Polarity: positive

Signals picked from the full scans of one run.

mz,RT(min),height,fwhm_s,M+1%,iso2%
579.161,4.55,4.5e3,3,36,9
433.104,4.55,2.2e3,3,26,-
530.054,4.55,4.8e2,3,29,52
676.114,4.55,2.8e2,3,-,-
571.079,4.55,1.6e2,3,-,-
346.995,4.71,3.6e2,3,24,51
355.113,4.80,2.2e2,6,-,-
903.146,4.81,2.2e2,3,-,-
438.027,4.82,5.0e2,8,24,-
805.123,4.82,3.4e2,3,-,-
737.078,4.83,4.2e3,4,35,48
1077.159,4.83,2.3e3,4,46,52
207.045,4.83,2.2e3,2,-,-
208.066,4.83,1.1e3,4,-,-
735.079,4.83,7.9e2,4,46,-
341.080,4.83,7.4e2,4,18,-
1075.158,4.83,7.3e2,2,61,-
1417.243,4.83,7.3e2,3,61,58
703.142,4.83,5.9e2,4,37,20
207.979,4.83,5.4e2,3,-,-
323.069,4.83,5.4e2,4,22,-
319.024,4.83,3.7e2,3,18,-
1070.159,4.83,3.3e2,3,62,-
207.685,4.83,3.2e2,2,-,-
681.157,4.83,2.8e2,3,43,-
207.802,4.83,2.6e2,2,-,-
209.073,4.83,2.5e2,4,-,-
1415.239,4.83,2.2e2,3,63,-
373.070,4.83,2.1e2,3,-,-
771.097,4.83,1.7e2,4,46,-
226.079,4.83,1.7e2,4,-,-
748.091,4.83,1.7e2,4,-,-
527.096,4.83,1.7e2,2,-,-
776.085,4.83,1.5e2,4,44,-
340.071,4.84,1.2e3,4,-,-
647.119,4.84,1.2e3,3,30,12
225.070,4.84,1.0e3,4,-,-
363.063,4.84,6.7e2,4,21,-
339.065,4.84,5.9e2,3,-,-
655.210,4.84,1.8e2,3,52,-
1074.161,4.84,1.6e2,3,-,-
396.033,4.85,3.3e2,6,-,-
603.058,4.85,2.0e2,3,-,-
394.037,4.85,7.4e2,6,-,-
353.012,4.85,4.5e2,6,18,37
440.022,4.85,2.4e2,7,33,20
395.031,4.85,2.3e2,5,-,-
436.021,4.85,1.8e2,5,-,-
763.155,4.86,2.4e2,3,43,-
231.973,4.87,3.3e2,10,-,-
358.108,4.90,5.4e2,4,20,-
737.079,4.91,5.6e3,3,34,49
207.050,4.91,2.0e3,4,-,-
396.998,4.91,1.5e3,4,-,-
735.081,4.91,1.1e3,3,44,-
398.997,4.91,7.3e2,5,24,20
730.079,4.91,7.0e2,3,48,21
363.064,4.91,6.5e2,3,20,-
734.076,4.91,4.0e2,3,-,-
379.038,4.91,4.0e2,3,-,-
398.006,4.91,3.5e2,5,-,-
395.005,4.91,3.4e2,4,-,-
436.010,4.91,3.3e2,4,29,-
531.021,4.91,3.2e2,3,21,45
207.484,4.91,2.7e2,2,-,-
435.021,4.91,2.3e2,4,-,-
207.410,4.91,2.1e2,3,-,-
1080.163,4.91,2.1e2,3,-,-
325.054,4.91,1.9e2,3,-,-
769.073,4.91,1.8e2,3,-,-
721.059,4.91,1.7e2,4,-,-
207.982,4.91,1.7e2,2,-,-
690.189,4.93,3.7e2,3,45,20
160.040,4.94,3.9e2,3,-,-
178.034,4.94,3.2e2,4,-,-
114.036,4.94,2.4e2,3,-,-
574.031,4.94,1.9e2,3,27,46
350.111,4.95,1.1e3,4,32,11
573.267,4.99,4.4e2,3,38,13
520.024,5.23,3.2e2,3,19,46
143.959,5.34,2.2e2,522,-,-
575.173,5.37,1.9e2,3,-,-
603.278,5.67,3.7e2,5,37,10
665.280,5.67,5.0e2,4,44,11
649.284,5.67,2.8e2,3,-,-
635.269,5.92,5.9e2,4,47,-
534.040,5.96,7.5e2,3,22,53
236.111,5.96,4.7e2,3,15,-
398.161,5.96,2.4e2,3,-,-
454.082,5.96,2.4e2,3,-,-
325.103,5.97,3.3e2,3,21,-
355.114,5.97,3.0e2,3,-,-
337.104,5.97,1.9e2,3,24,-
543.204,6.09,2.2e2,4,36,8
117.960,6.16,1.8e2,361,-,-
342.261,6.24,2.2e2,4,-,-
397.039,6.31,6.8e2,3,19,46
543.205,6.32,4.6e2,3,27,-
525.194,6.32,3.7e2,3,36,-
599.126,6.32,2.4e2,4,31,50
631.275,6.33,1.7e2,4,42,21
693.276,6.35,2.9e2,3,46,-
397.040,6.56,3.0e2,4,-,-
663.264,6.63,2.7e2,3,47,12
184.985,6.77,1.6e2,520,-,-
633.254,6.84,1.7e2,4,51,-
163.037,7.10,3.9e2,4,12,-
435.115,7.33,1.6e2,5,24,50
220.167,7.47,3.3e2,5,-,-
277.237,7.47,2.4e2,5,23,-
221.174,7.47,1.7e2,5,-,-
521.114,8.03,2.5e2,9,27,43
408.990,8.03,1.6e2,9,20,-
477.224,8.19,2.0e3,12,37,43
220.168,8.58,1.7e2,10,-,-
100.507,9.38,4.9e2,541,-,-
209.188,9.92,1.9e2,26,-,-
337.232,10.02,2.7e2,24,-,-
253.213,10.06,2.4e2,24,22,-
456.673,10.95,1.9e2,33,64,-
641.439,11.68,1.7e2,33,45,22
496.337,11.88,1.7e2,31,-,-
417.183,11.91,1.7e2,29,-,-
613.406,11.92,1.1e3,30,41,14
416.184,11.92,3.0e2,30,43,-
775.460,11.93,2.2e2,30,-,-
673.236,12.14,2.0e2,3,-,-
657.220,12.16,3.1e2,28,54,39
673.239,12.29,1.7e2,8,-,-
441.202,12.40,1.7e2,27,47,-
112.015,12.46,2.4e2,4,-,-
111.017,12.60,4.4e2,77,-,-
149.022,12.66,2.1e2,29,10,-
529.349,12.68,2.2e2,26,42,-
829.470,12.71,3.2e2,24,-,-
614.412,12.71,2.6e2,26,-,-
645.433,12.72,2.5e2,26,43,-
595.397,12.72,1.6e2,26,50,-
627.426,12.73,1.6e2,26,45,29
433.196,12.74,1.9e2,25,50,-
613.407,12.74,5.6e2,26,-,-
432.197,12.74,3.1e2,26,51,-
830.472,12.76,1.7e2,24,-,-
641.438,12.91,2.7e2,25,-,-
353.264,13.19,2.3e2,22,-,-
656.280,13.30,2.4e2,43,-,-
657.288,13.42,4.3e2,43,42,-
448.209,13.45,4.2e2,19,54,-
627.426,13.46,3.5e2,18,41,29
655.274,13.46,3.1e2,30,-,-
613.408,13.46,2.7e2,19,45,47
449.209,13.46,2.5e2,18,30,-
595.397,13.46,1.9e2,18,46,-
673.282,13.47,1.8e2,28,-,-
638.270,13.47,1.6e2,40,-,-
470.206,13.49,2.9e2,19,51,-
640.282,13.50,3.3e2,37,-,-
559.397,13.50,2.0e2,19,-,-
689.281,13.50,1.8e2,29,-,-
471.204,13.50,1.7e2,19,29,-
541.386,13.51,3.0e2,20,34,-
639.278,13.55,7.6e2,35,-,-
716.403,13.55,2.4e2,19,-,-
532.368,13.56,1.9e2,20,27,-
375.164,13.56,2.9e2,19,46,-
607.252,13.57,2.7e2,18,42,-
513.353,13.58,1.0e3,18,37,-
531.364,13.58,4.7e2,19,-,-
693.419,13.58,1.9e2,19,-,-
469.276,13.59,3.4e2,19,-,-
856.539,13.62,4.0e2,18,-,-
645.433,13.62,2.8e2,20,52,25
795.376,13.62,1.7e2,9,-,-
857.522,13.63,3.9e2,6,-,-
862.499,13.63,3.9e2,17,36,14
449.206,13.64,1.6e2,5,32,-
861.494,13.66,7.7e2,17,-,-
641.439,13.66,1.9e2,11,-,-
857.505,13.73,1.9e2,10,-,-
715.401,13.73,5.5e2,19,-,-
641.435,13.82,1.5e2,5,-,-
671.294,13.95,1.6e2,17,-,-
759.442,14.01,1.9e2,12,-,-
715.398,14.03,1.9e2,4,-,-
279.229,14.04,1.8e2,14,-,-
759.462,14.06,1.8e2,20,54,-
840.542,14.07,1.7e2,12,63,-
817.465,14.08,9.2e2,24,48,-
605.366,14.08,2.9e2,15,-,-
461.322,14.08,2.7e2,16,36,-
761.479,14.08,2.6e2,23,-,-
833.440,14.08,2.6e2,25,53,-
826.526,14.09,1.9e2,13,-,-
812.514,14.10,6.8e2,21,52,23
469.276,14.10,2.1e2,27,-,-
824.542,14.10,1.9e2,20,55,-
623.381,14.11,1.9e2,17,41,-
777.472,14.11,1.6e2,19,52,-
819.469,14.11,1.6e2,25,-,-
627.458,14.11,2.1e2,27,43,-
